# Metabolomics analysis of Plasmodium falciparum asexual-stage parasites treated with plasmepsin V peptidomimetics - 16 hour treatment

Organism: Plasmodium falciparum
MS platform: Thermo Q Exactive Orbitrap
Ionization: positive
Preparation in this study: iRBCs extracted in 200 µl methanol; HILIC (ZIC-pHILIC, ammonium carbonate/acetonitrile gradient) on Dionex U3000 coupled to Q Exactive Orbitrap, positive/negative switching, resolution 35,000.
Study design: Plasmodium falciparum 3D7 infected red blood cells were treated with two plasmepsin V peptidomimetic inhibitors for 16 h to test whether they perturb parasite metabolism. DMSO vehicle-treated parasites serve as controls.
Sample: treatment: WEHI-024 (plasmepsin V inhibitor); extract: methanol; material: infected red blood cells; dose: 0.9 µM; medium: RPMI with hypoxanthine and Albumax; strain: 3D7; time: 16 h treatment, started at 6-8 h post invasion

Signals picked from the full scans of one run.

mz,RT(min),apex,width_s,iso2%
182.154,27.98,9.6e4,6,-
215.175,28.01,3.0e5,4,-
207.158,28.01,1.1e5,10,-
725.572,28.08,1.7e5,12,-
340.103,28.09,1.6e5,13,-
213.177,28.12,1.9e5,21,-
348.256,28.12,1.9e5,15,-
227.137,28.14,3.0e5,15,-
683.521,28.14,1.9e5,10,-
138.091,28.14,1.3e5,7,-
318.898,28.14,1.3e5,6,-
401.263,28.15,1.6e5,12,-
169.876,28.17,1.6e5,26,-
97.684,28.18,1.6e5,33,-
337.210,28.21,1.5e5,7,-
499.402,28.23,2.8e5,7,-
85.189,28.23,1.3e5,31,-
701.540,28.24,1.5e5,15,-
340.816,28.27,2.0e5,11,-
277.730,28.27,1.6e5,16,-
226.180,28.27,1.2e5,11,-
453.596,28.29,1.5e5,6,-
327.008,28.30,2.5e5,10,-
435.332,28.32,2.2e5,6,-
475.828,28.32,1.4e5,4,-
143.118,28.34,2.2e5,17,-
340.085,28.34,2.2e5,9,-
329.005,28.34,2.0e5,6,-
229.144,28.34,9.5e4,14,-
461.855,28.35,3.1e5,15,-
326.281,28.35,1.7e5,10,-
332.257,28.35,1.7e5,7,-
199.169,28.35,1.1e5,6,-
163.133,28.37,9.5e4,6,-
235.136,28.38,7.5e4,8,-
462.850,28.40,1.7e5,3,-
340.338,28.41,2.8e5,7,-
340.691,28.41,1.3e5,7,-
121.072,28.43,2.0e5,64,-
150.091,28.43,6.7e4,8,-
435.330,28.46,1.1e5,6,-
497.336,28.46,8.1e4,43,-
258.134,28.49,7.0e4,15,-
152.070,28.49,5.8e4,11,-
193.142,28.49,5.1e4,24,-
340.420,28.49,4.3e4,7,-
136.075,28.51,6.6e4,9,-
175.123,28.51,5.0e4,10,-
120.055,28.52,1.0e5,17,-
158.154,28.52,7.7e4,30,-
209.140,28.52,3.3e4,8,-
158.096,28.54,9.5e4,19,-
163.123,28.54,4.6e4,13,-
217.180,28.54,4.0e4,14,-
131.118,28.54,4.0e4,18,-
179.064,28.56,5.2e4,13,-
413.289,28.56,3.7e4,15,-
112.050,28.57,5.8e4,14,-
235.118,28.59,1.6e5,22,-
165.066,28.59,1.1e5,16,-
135.101,28.59,3.9e4,10,-
304.248,28.62,6.1e4,43,-
136.061,28.62,4.5e4,18,-
222.112,28.64,6.6e4,25,-
174.128,28.64,3.7e4,14,-
435.854,28.64,3.5e4,5,-
150.026,28.69,3.3e4,12,-
340.293,28.70,3.4e4,5,-
227.212,28.72,7.5e4,17,-
340.328,28.72,7.3e4,15,-
340.178,28.72,6.3e4,15,-
453.449,28.72,5.7e4,10,-
453.219,28.72,5.1e4,15,-
453.395,28.75,4.4e4,9,-
138.055,28.75,3.6e4,16,-
156.081,28.80,5.6e4,13,-
150.112,28.80,3.6e4,24,-
148.039,28.82,4.7e4,15,-
294.206,28.83,3.6e4,8,-
130.966,28.87,8.2e4,29,-
340.191,28.87,7.4e4,12,-
227.138,28.87,7.3e4,12,-
340.339,28.87,5.3e4,11,-
233.914,28.87,4.4e4,15,-
132.964,28.88,4.2e4,16,-
340.293,28.88,3.9e4,11,-
126.027,28.88,3.5e4,10,-
717.329,28.88,3.4e4,11,-
227.194,28.90,3.3e4,19,-
132.102,28.95,3.3e4,9,-
633.346,28.98,3.6e4,7,-
630.547,29.05,3.3e4,10,-
453.429,29.06,3.4e4,15,-
592.834,29.11,3.4e4,13,-
227.131,29.13,6.2e4,7,-
227.212,29.13,6.0e4,4,-
340.326,29.15,6.5e4,5,-
453.447,29.15,5.3e4,5,-
453.222,29.15,5.2e4,4,-
759.319,29.16,3.8e4,16,-
